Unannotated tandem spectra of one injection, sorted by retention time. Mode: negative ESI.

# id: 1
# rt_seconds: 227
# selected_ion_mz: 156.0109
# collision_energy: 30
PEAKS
79.980;4
92.049;44
156.011;100

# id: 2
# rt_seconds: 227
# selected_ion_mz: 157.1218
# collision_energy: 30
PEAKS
75.007;5
93.052;7
96.975;4
98.938;15
107.918;3
113.925;58
134.947;3
157.122;100

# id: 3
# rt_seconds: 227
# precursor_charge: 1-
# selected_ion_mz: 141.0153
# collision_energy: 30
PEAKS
82.399;93
86.869;100
111.679;88

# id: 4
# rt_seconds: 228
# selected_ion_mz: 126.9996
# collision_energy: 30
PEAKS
126.904;100

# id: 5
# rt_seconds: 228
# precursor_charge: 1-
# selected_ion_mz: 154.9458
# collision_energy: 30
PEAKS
72.991;3
109.049;1
119.874;1
154.946;100

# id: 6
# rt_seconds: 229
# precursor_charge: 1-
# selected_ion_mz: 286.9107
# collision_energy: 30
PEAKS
214.913;6
232.924;100

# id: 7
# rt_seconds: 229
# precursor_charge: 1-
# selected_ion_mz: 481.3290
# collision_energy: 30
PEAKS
72.954;38
85.095;45
175.808;42
219.142;40
304.211;100
383.793;45
404.950;47
437.361;45

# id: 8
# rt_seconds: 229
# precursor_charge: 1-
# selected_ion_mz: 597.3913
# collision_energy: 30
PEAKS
93.345;23
95.753;26
100.369;24
161.137;26
198.578;100
304.210;26

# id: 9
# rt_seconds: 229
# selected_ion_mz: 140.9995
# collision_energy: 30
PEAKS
79.845;95
92.180;100

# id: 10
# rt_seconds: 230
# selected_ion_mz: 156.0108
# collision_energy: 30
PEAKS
79.980;3
92.049;49
156.011;100

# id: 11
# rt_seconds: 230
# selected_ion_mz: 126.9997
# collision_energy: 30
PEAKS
71.439;83
102.279;84
114.012;100

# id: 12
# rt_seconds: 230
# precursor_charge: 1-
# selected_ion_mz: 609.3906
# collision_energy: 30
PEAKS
108.012;75
161.965;83
435.660;100
448.807;87
596.064;87

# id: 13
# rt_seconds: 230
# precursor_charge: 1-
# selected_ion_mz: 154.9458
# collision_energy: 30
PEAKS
72.992;1
78.076;1
126.927;1
154.946;100

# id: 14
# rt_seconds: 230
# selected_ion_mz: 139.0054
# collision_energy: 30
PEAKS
75.253;4
96.958;100
139.006;24

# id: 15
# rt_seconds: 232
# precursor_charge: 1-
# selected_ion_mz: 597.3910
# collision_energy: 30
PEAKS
108.267;38
152.231;39
152.598;40
198.576;100
209.579;37
224.379;35
331.951;45
376.799;37
485.669;47

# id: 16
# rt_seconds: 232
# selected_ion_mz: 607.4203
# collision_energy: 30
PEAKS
94.131;94
95.208;93
98.526;79
163.563;90
279.595;100

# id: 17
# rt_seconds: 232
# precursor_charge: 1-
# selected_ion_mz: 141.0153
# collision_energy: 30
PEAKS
81.752;80
141.019;100

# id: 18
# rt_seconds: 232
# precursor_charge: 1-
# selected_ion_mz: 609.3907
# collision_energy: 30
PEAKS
140.081;96
162.088;100
233.118;88
248.735;94
553.881;96

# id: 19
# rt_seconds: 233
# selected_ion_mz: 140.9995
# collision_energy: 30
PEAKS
96.415;88
111.042;100

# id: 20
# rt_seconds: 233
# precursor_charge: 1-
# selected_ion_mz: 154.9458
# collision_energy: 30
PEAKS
72.991;1
106.878;1
154.946;100

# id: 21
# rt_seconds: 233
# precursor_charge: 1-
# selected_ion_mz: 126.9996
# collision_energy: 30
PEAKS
70.072;100
81.896;89
81.931;84
86.018;96
100.867;100
106.097;87
106.107;82
109.972;86
120.874;80
123.084;81

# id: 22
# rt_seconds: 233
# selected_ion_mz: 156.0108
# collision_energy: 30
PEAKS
78.972;4
79.979;4
92.049;46
156.011;100

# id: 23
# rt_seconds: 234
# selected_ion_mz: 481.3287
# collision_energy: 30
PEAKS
160.935;63
194.166;70
203.131;98
391.230;100

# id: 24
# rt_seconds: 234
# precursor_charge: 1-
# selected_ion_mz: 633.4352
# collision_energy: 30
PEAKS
71.012;81
89.023;100
101.023;88
113.023;65
119.034;49
136.874;40
338.046;39
341.391;47
414.884;48
526.120;58

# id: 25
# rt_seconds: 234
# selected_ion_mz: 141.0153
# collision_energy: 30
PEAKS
77.983;92
86.970;83
89.932;87
95.031;86
98.033;89
111.135;100
112.118;93
129.919;86
135.013;96
136.071;85

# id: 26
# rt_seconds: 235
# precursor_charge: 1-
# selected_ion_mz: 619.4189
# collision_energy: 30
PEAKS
81.685;74
81.969;72
101.139;70
293.635;100

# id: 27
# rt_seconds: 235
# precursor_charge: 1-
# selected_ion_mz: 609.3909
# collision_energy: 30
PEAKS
72.427;100
113.958;85
130.113;86
249.977;91
267.417;96

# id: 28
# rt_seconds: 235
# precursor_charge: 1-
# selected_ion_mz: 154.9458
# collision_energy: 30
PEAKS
72.991;3
154.946;100

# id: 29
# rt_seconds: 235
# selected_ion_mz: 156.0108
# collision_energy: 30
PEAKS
79.979;3
92.049;49
156.011;100

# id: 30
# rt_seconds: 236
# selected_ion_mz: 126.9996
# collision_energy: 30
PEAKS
85.983;90
90.863;90
124.989;100

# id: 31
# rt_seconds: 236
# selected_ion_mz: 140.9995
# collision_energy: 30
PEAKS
85.685;100

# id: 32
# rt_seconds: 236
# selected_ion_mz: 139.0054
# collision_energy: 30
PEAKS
90.803;4
96.959;100
139.005;24

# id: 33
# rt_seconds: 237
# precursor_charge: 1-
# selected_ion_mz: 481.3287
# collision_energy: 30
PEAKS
74.162;56
91.410;46
127.044;50
144.550;47
156.534;50
167.251;50
391.230;100
449.629;60

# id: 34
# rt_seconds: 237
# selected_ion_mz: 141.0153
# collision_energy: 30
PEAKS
70.654;100
71.733;91
76.768;91

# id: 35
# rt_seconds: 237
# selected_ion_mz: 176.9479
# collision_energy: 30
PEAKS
94.979;9
156.941;100
158.938;8
176.948;17

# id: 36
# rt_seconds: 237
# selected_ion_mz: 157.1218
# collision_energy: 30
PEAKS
75.007;4
93.052;7
96.975;5
98.938;16
113.925;68
157.122;100

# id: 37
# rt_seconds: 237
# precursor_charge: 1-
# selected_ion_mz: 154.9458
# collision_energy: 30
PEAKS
72.991;2
124.074;1
144.068;1
154.946;100

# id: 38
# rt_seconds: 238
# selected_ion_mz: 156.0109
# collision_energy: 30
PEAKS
79.979;3
92.049;46
156.011;100

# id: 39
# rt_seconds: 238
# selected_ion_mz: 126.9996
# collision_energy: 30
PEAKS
85.475;100

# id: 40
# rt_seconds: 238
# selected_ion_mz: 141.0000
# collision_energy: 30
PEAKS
93.544;100
110.336;100
135.626;100

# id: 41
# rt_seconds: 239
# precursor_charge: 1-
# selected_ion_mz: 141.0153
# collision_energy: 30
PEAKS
73.572;100
95.142;69

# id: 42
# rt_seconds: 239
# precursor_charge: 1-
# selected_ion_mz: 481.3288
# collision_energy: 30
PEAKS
71.899;46
88.470;45
304.213;100
367.755;55

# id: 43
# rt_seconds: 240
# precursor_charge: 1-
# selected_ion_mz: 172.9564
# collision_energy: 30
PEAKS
154.946;100
172.956;20

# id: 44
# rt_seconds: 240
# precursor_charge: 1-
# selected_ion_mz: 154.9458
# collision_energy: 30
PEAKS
72.991;1
78.916;1
94.981;1
154.946;100

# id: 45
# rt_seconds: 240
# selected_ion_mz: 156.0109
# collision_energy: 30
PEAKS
78.972;3
79.979;3
92.049;43
156.011;100

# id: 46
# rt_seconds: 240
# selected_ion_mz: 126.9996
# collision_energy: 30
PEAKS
73.156;91
78.187;94
86.902;100
124.928;98

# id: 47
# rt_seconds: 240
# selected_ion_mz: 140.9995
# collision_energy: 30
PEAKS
70.102;76
76.899;80
85.059;85
86.003;72
96.134;74
122.013;100
128.036;75
132.886;84
134.023;96
136.096;78

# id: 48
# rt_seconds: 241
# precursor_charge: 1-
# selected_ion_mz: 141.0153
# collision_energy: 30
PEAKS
73.915;75
75.080;77
82.022;90
82.911;79
94.981;75
94.988;83
102.935;88
113.019;100
124.148;89
141.018;88

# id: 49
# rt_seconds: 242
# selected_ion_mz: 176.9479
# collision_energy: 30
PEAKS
94.979;8
156.941;100
158.938;8
176.948;18

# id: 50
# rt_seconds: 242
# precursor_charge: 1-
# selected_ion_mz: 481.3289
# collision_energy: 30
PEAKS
88.925;48
96.980;47
315.334;49
347.338;50
391.235;100

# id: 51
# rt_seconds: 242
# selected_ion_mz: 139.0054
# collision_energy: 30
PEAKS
96.958;100
125.258;5
139.006;38

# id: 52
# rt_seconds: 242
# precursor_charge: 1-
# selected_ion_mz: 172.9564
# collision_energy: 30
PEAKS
154.946;100
172.956;20

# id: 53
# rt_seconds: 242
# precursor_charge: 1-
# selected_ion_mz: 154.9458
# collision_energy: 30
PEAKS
72.991;1
154.946;100

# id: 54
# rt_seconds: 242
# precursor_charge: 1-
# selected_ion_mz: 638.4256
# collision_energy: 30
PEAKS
96.503;72
100.183;64
203.116;100
595.674;60

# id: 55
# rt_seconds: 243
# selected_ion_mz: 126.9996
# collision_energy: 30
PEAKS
85.589;68
111.510;100

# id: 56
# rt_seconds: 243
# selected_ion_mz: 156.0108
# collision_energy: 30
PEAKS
78.972;2
79.980;4
92.049;46
156.011;100

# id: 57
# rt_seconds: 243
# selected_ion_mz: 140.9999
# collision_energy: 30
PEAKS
77.420;69
94.757;81
98.955;100
100.861;74

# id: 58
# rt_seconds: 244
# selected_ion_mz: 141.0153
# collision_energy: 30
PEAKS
76.461;92
77.503;93
80.290;100

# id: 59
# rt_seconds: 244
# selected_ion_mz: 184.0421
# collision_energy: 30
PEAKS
76.968;5
79.906;1
94.979;2
166.031;12
182.025;2
184.042;100

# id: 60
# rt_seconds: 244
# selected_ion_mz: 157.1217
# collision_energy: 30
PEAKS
93.052;12
96.974;4
98.938;13
107.103;3
113.096;5
113.925;62
157.122;100

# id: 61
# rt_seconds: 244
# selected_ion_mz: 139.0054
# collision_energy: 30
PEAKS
96.959;100
103.149;4
139.006;30

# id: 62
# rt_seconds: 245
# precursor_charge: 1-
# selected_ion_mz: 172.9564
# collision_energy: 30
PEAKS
154.946;100
172.956;21

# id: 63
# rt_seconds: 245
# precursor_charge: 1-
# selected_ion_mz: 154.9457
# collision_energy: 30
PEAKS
72.991;1
83.000;1
107.946;1
154.946;100

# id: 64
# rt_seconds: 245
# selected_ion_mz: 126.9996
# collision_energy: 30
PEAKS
104.449;100

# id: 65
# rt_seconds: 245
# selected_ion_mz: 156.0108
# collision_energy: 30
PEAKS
78.972;3
79.980;3
92.049;45
156.011;100

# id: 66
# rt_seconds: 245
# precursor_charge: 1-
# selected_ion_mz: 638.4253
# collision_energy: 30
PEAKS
72.061;66
183.818;73
185.236;77
203.131;100
296.743;84
350.269;79

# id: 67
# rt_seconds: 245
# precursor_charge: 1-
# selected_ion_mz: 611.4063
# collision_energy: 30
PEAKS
104.074;81
182.027;79
471.041;82
495.321;100

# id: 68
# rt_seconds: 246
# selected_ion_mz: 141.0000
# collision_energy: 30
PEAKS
126.652;100

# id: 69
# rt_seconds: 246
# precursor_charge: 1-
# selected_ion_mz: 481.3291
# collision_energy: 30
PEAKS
157.898;41
203.872;44
382.279;45
391.233;100

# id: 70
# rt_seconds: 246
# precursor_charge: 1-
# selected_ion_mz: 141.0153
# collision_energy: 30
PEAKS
80.702;100
85.820;92

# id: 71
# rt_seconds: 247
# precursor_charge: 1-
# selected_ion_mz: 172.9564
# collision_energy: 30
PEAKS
154.946;100
172.956;20

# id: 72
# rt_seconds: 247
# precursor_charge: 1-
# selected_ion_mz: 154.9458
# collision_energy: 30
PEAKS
72.991;1
115.240;1
154.946;100

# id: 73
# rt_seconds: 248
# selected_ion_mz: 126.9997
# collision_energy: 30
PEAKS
110.469;100

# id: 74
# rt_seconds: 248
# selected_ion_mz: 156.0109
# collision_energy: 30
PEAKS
78.972;2
79.979;4
92.049;46
156.011;100

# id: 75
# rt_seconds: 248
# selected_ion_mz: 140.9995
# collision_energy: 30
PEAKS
91.870;100
101.515;84

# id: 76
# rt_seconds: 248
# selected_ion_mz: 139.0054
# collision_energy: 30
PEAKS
96.959;100
139.005;30

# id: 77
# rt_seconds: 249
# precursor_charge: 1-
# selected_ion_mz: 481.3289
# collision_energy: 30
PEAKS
76.610;63
76.616;49
99.504;49
104.293;47
173.088;49
304.219;48
391.233;100

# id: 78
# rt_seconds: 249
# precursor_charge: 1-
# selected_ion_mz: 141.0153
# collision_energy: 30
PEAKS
71.194;65
89.192;59
110.190;71
117.785;100

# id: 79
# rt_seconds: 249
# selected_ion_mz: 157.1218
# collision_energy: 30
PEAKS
70.962;3
75.007;5
93.052;11
98.938;17
113.925;63
157.122;100

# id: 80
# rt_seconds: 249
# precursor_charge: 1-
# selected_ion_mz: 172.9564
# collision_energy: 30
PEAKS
154.946;100
172.956;20

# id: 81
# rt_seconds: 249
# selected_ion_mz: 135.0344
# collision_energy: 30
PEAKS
92.934;100

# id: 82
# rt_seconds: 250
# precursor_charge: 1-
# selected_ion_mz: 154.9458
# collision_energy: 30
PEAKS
72.992;2
76.112;1
104.046;1
154.946;100

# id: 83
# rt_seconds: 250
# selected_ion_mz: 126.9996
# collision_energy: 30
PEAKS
76.856;100

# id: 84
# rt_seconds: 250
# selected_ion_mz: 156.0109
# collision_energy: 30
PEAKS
79.979;4
92.049;45
156.011;100

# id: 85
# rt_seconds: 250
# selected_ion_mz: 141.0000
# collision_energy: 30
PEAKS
78.543;85
85.419;100
87.891;94
96.323;86

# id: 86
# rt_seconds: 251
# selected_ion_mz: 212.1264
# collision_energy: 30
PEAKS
92.049;34
136.042;27
141.000;40
146.096;47
148.112;100
156.011;26

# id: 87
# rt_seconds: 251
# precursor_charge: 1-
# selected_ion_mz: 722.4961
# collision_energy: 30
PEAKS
71.012;12
89.023;6
101.023;21
119.033;6
197.169;30
304.208;9
506.455;19
524.470;10
686.518;100
722.496;42

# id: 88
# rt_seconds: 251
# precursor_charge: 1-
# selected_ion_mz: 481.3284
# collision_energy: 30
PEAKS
114.144;66
203.124;100
318.704;71
391.230;87

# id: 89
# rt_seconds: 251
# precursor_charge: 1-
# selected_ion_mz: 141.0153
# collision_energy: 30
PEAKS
87.729;75
90.257;83
138.162;100
141.017;95

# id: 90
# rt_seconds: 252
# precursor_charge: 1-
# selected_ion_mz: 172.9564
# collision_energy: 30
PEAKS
154.946;100
172.956;20

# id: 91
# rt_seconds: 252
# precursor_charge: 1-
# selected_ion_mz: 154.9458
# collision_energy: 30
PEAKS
72.991;1
154.946;100

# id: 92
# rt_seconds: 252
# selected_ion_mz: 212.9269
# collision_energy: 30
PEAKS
92.049;15
93.052;18
136.042;16
137.045;9
141.000;15
142.004;17
147.099;49
149.115;100
156.010;10
157.014;13

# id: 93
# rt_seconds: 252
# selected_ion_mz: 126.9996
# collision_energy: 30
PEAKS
83.670;99
93.049;100
104.362;85

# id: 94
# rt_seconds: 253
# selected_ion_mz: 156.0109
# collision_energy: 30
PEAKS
78.971;2
92.049;43
156.011;100

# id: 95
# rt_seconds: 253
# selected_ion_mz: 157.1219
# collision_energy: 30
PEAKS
75.007;7
89.023;3
93.052;15
96.975;4
98.938;17
113.096;3
113.925;70
157.122;100

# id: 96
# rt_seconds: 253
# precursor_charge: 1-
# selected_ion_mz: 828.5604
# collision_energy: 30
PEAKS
78.957;24
152.995;23
223.000;17
241.010;58
241.216;87
288.292;95
297.036;6
377.209;13
539.259;21
828.561;100

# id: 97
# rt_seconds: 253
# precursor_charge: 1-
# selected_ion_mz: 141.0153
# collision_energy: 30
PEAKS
75.503;100
84.983;88
94.941;79

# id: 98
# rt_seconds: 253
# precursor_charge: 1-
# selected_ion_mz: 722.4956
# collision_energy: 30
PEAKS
153.960;11
197.159;35
197.181;47
433.371;12
686.523;100
722.501;18

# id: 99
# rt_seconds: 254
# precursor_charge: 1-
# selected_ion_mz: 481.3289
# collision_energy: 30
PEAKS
70.999;68
88.047;69
203.119;82
386.332;69
391.238;100

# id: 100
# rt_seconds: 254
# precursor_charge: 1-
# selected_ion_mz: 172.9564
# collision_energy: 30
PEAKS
154.946;100
172.956;19

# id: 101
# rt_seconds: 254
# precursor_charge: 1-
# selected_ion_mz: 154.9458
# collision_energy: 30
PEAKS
72.991;2
154.946;100

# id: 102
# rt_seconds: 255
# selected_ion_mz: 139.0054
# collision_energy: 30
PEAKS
75.839;5
77.996;4
82.385;5
95.236;5
96.959;100
139.005;29

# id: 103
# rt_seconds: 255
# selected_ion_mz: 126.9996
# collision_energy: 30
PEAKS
70.908;100

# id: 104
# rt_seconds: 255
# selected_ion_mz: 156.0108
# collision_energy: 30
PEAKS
79.979;2
92.049;46
156.011;100

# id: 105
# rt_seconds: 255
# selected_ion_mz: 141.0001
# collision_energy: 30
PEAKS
79.651;100
79.846;91
84.142;100
97.294;87
101.841;91
109.137;85
133.851;87

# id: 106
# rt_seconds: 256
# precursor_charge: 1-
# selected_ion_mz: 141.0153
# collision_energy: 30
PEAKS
87.854;66
98.214;85
108.445;66
112.835;75
116.345;75
141.019;100

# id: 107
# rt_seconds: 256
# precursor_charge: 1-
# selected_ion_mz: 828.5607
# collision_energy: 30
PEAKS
141.963;8
241.011;34
241.217;62
288.292;41
563.117;9
596.930;10
795.254;10
828.559;100

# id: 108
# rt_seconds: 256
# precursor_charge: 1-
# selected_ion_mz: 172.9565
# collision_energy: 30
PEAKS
154.946;100
172.956;21

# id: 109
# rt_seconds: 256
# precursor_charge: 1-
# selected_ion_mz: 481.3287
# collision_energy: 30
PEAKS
72.313;65
75.211;56
87.865;63
201.286;100
391.231;83
436.175;62

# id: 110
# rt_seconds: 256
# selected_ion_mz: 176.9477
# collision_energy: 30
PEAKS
94.979;8
156.941;100
158.937;11
176.948;17

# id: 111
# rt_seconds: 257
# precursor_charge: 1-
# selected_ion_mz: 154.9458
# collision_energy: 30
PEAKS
72.991;2
99.075;1
154.946;100

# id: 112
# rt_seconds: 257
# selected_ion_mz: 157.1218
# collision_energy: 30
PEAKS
75.007;5
93.052;6
93.992;3
96.974;5
98.938;17
113.925;65
129.055;3
157.122;100

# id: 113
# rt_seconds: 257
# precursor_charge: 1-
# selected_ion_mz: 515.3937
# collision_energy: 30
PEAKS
92.526;73
95.302;86
202.384;100
338.514;79
406.950;84

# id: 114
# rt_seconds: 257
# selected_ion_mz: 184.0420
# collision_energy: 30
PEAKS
76.968;4
166.032;10
179.790;2
184.042;100

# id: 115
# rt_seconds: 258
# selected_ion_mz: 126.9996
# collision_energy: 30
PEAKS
101.731;100

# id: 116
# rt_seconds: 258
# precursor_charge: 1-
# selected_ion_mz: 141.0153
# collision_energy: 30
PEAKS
101.335;89
127.243;100

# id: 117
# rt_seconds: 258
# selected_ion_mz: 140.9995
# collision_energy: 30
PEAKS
94.605;90
98.955;100
116.895;98
128.689;95

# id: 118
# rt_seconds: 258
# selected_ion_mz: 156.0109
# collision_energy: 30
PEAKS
78.972;2
79.980;4
92.049;46
156.011;100

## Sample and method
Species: Homo sapiens
MS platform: Thermo Q Exactive Plus Orbitrap
Time: time point 7
Material: jejunum lumen supernatant
Method: CSH, negative mode
Sample: factor: Time point 7
Title: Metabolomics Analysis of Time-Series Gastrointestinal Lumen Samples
